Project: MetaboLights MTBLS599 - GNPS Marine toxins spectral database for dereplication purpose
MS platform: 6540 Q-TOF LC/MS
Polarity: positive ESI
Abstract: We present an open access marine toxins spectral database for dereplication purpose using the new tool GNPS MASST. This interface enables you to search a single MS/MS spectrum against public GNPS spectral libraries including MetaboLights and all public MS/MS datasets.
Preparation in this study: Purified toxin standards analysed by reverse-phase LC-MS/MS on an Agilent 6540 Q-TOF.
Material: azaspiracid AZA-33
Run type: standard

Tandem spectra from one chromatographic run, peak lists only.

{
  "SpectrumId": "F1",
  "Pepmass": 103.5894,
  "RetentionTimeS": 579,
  "masses": [62.9285,64.9264,65.0368,67.0533,77.0379,79.0545,84.9588,89.0584,90.9768,91.0531],
  "heights": [1.00,0.39,0.04,0.06,0.22,0.08,0.06,0.07,0.07,0.11]
}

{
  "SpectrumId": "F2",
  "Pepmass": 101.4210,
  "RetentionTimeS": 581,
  "masses": [62.9284,64.9266,65.0366,67.0526,70.0636,72.9358,77.0379,79.0531,90.9765,91.0531],
  "heights": [1.00,0.46,0.06,0.05,0.05,0.05,0.23,0.07,0.12,0.10]
}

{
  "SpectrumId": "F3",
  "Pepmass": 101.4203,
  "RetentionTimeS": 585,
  "masses": [62.9282,64.9267,65.0375,67.0531,73.0270,77.0381,79.0533,89.0589,90.9754,91.0537],
  "heights": [1.00,0.41,0.05,0.05,0.05,0.12,0.09,0.05,0.07,0.06]
}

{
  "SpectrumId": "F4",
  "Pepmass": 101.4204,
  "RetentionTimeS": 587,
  "masses": [62.9283,64.9263,65.0381,67.0532,72.9366,77.0382,79.0539,90.9769,91.0525],
  "heights": [1.00,0.42,0.07,0.05,0.06,0.23,0.06,0.11,0.05]
}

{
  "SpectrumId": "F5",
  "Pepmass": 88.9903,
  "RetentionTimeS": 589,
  "masses": [62.9283,64.9268,65.0378,67.0540,72.9364,77.0367,79.0545,81.0687],
  "heights": [1.00,0.43,0.09,0.07,0.06,0.14,0.12,0.05]
}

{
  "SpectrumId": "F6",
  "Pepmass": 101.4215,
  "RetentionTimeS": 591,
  "masses": [62.9284,64.9265,65.0381,77.0382,80.9464,90.9759,91.0542],
  "heights": [1.00,0.38,0.05,0.19,0.07,0.10,0.05]
}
